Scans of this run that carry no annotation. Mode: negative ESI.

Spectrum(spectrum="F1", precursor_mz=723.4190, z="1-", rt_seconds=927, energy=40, mzs=np.array([97.121,105.972,283.265,302.299,391.226,479.196]), intensities=np.array([14,15,59,56,13,100]))

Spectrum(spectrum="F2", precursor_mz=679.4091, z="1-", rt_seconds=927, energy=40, mzs=np.array([174.863,194.950,273.016,283.265,284.268,302.304,665.399]), intensities=np.array([27,24,22,76,40,100,31]))

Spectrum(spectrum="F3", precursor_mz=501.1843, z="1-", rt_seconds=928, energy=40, mzs=np.array([101.138,114.107,302.307,331.310,413.171,501.183]), intensities=np.array([27,26,73,31,30,100]))

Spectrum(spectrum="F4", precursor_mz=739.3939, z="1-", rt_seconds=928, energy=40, mzs=np.array([74.993,127.022,129.903,284.799,302.297,451.166,459.859]), intensities=np.array([20,24,35,29,100,36,29]))

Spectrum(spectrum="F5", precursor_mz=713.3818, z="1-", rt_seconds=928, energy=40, mzs=np.array([86.068,87.009,283.265,302.277,302.319,713.377]), intensities=np.array([25,49,36,94,43,100]))

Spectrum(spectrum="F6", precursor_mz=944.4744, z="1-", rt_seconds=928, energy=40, mzs=np.array([70.058,115.921,130.945,302.286,421.899,472.885,544.045,574.549]), intensities=np.array([23,100,58,73,33,30,32,29]))

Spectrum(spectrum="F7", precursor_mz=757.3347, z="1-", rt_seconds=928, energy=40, mzs=np.array([100.933,115.921,130.945,272.974,301.199,302.283,341.289,354.036,482.860]), intensities=np.array([4,100,34,4,4,18,5,5,5]))

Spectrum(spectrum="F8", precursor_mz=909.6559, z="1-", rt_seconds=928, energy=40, mzs=np.array([78.959,115.921,283.265,302.302,356.861,363.149,381.161,625.384,676.079,781.513,812.938,876.313]), intensities=np.array([5,6,12,13,5,38,100,77,5,6,5,5]))

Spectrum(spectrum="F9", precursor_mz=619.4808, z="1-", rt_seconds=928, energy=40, mzs=np.array([283.265,302.306,605.437]), intensities=np.array([100,10,4]))

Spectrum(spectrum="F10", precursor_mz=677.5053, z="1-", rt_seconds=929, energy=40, mzs=np.array([283.230,283.265,302.276,362.411]), intensities=np.array([5,100,11,5]))

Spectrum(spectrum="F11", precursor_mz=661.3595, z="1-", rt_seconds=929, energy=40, mzs=np.array([70.889,151.037,184.106,302.284,625.382]), intensities=np.array([52,44,44,100,80]))

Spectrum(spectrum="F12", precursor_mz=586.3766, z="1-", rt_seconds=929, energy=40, mzs=np.array([99.926,109.013,183.150,200.860,201.859,213.030,302.303,586.379]), intensities=np.array([32,20,18,41,26,18,66,100]))

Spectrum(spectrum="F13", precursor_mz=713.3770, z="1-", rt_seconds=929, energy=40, mzs=np.array([80.958,87.009,208.766,302.293,525.317,713.378]), intensities=np.array([37,73,56,100,39,99]))

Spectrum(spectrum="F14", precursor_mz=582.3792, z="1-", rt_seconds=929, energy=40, mzs=np.array([59.014,68.092,78.959,283.265,302.286,508.340]), intensities=np.array([16,11,22,95,41,100]))

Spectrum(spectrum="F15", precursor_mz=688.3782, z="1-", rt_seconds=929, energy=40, mzs=np.array([61.988,302.284,360.812,382.160,383.157,384.160,506.978,554.906,565.685,628.381,682.638]), intensities=np.array([100,66,14,25,18,15,13,16,16,23,13]))

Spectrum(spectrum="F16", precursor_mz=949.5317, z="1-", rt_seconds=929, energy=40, mzs=np.array([78.959,151.176,227.933,302.268,302.309,354.815,589.510,612.544,734.049,949.522]), intensities=np.array([42,36,34,82,100,41,44,36,37,59]))

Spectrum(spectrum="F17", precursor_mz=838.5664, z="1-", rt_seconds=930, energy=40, mzs=np.array([78.959,104.876,140.163,148.173,283.264,302.287,366.224,419.270]), intensities=np.array([70,24,25,25,74,100,31,30]))

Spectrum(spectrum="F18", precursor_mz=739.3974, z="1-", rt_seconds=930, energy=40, mzs=np.array([111.995,149.817,302.292,312.206,459.139,739.390]), intensities=np.array([29,24,100,30,30,31]))

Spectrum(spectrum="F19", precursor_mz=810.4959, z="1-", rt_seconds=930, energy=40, mzs=np.array([78.959,172.939,175.129,208.764,302.284]), intensities=np.array([74,36,36,43,100]))

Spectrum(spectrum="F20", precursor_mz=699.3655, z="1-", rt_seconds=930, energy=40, mzs=np.array([302.283,363.150,395.175,423.117,455.142,639.395,699.363]), intensities=np.array([32,9,32,19,30,28,100]))

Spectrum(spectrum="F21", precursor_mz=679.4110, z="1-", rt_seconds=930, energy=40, mzs=np.array([207.955,283.266,284.268,302.275,302.318,336.370,370.127,552.896]), intensities=np.array([14,100,42,58,38,18,15,15]))

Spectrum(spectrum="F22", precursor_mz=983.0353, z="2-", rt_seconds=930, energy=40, mzs=np.array([172.956,181.249,181.302,302.309,432.612,547.411,699.369,798.395,804.705,1954.157]), intensities=np.array([28,29,29,100,30,32,35,32,37,37]))

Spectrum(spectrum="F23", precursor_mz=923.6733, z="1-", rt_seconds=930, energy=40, mzs=np.array([78.959,112.098,208.840,302.286,304.229,395.176,639.278,639.397,693.469]), intensities=np.array([34,29,32,69,32,53,38,100,33]))

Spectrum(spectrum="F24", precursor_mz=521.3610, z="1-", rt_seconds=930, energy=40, mzs=np.array([69.006,87.041,302.312,339.408,509.776,521.359]), intensities=np.array([46,40,79,41,53,100]))

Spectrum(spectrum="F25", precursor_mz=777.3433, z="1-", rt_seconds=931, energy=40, mzs=np.array([147.129,288.900,302.299,515.111]), intensities=np.array([32,71,100,43]))

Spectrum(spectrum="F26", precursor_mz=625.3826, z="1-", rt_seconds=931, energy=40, mzs=np.array([210.956,363.150,365.129,381.160,625.382]), intensities=np.array([7,34,8,100,23]))

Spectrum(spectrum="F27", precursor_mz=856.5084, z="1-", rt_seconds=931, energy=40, mzs=np.array([78.959,101.134,152.995,196.000,231.761,283.266,302.191,302.273,302.313,420.470,447.375,564.667,856.510]), intensities=np.array([100,44,59,36,38,66,35,52,66,36,37,37,100]))

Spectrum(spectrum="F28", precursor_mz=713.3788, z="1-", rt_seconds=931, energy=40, mzs=np.array([87.009,95.120,148.001,283.264,302.276,519.515,540.437,698.996,713.382]), intensities=np.array([31,32,32,31,100,39,33,35,88]))

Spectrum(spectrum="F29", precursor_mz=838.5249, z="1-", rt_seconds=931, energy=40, mzs=np.array([74.966,78.959,283.264,302.286,838.528]), intensities=np.array([38,52,100,98,66]))

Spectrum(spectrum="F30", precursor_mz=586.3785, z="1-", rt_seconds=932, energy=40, mzs=np.array([55.913,156.971,302.308,586.379]), intensities=np.array([34,41,100,82]))

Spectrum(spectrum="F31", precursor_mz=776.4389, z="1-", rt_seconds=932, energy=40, mzs=np.array([78.959,179.891,182.219,283.266,302.299,307.889,436.151,603.677]), intensities=np.array([55,31,34,42,100,34,37,40]))

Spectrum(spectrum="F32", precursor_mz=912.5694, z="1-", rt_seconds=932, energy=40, mzs=np.array([71.063,78.959,136.920,203.183,256.286,302.265,302.308,331.025,365.148,382.163,383.158,384.160,608.370,627.382,628.381]), intensities=np.array([27,55,26,27,28,52,100,35,26,43,83,38,35,54,48]))

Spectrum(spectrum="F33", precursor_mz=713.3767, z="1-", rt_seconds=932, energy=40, mzs=np.array([70.101,80.961,184.807,234.256,302.284,504.230,713.379]), intensities=np.array([25,29,23,23,100,24,59]))

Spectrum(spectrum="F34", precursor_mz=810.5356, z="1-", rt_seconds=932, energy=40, mzs=np.array([61.959,78.959,81.905,240.835,283.265,302.293,419.470,478.671]), intensities=np.array([30,58,33,34,59,100,34,35]))

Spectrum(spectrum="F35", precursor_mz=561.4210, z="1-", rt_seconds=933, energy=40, mzs=np.array([57.977,85.988,129.905,219.154,292.743,302.281,349.295,398.131,561.422]), intensities=np.array([12,13,11,13,12,27,13,12,100]))

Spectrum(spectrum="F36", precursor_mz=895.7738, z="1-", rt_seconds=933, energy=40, mzs=np.array([140.178,283.265,298.213,302.266,302.301,349.882,441.667,457.531,589.520,780.445]), intensities=np.array([15,100,16,20,53,16,16,18,93,17]))

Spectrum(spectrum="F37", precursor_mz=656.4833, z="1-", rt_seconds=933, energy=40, mzs=np.array([73.069,74.021,108.056,283.266,297.701,302.286,466.851,529.936,642.468,654.756]), intensities=np.array([45,33,29,55,27,100,33,30,45,32]))

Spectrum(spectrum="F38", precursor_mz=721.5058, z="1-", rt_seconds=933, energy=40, mzs=np.array([134.047,224.013,224.267,255.234,270.990,302.302,351.055,609.155,721.500]), intensities=np.array([40,25,28,99,25,100,34,27,57]))

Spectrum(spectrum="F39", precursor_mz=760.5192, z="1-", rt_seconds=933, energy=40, mzs=np.array([78.959,152.996,169.110,203.012,255.234,302.278,329.660,600.027,673.473,681.058]), intensities=np.array([41,43,24,25,48,100,26,28,47,32]))

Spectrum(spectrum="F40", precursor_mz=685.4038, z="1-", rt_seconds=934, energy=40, mzs=np.array([210.958,270.926,283.265,302.285,363.149,365.129,381.160,423.115,441.126,459.134,625.382]), intensities=np.array([6,6,9,9,37,9,100,7,9,5,56]))

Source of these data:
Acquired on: Thermo Q Exactive HF hybrid Orbitrap
Run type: pooled QC
Run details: material: Brain cortex; chromatography: Reversed phase; Thermo Hypersil GOLD aQ (100 x 2.1mm,1.9um)
Dataset: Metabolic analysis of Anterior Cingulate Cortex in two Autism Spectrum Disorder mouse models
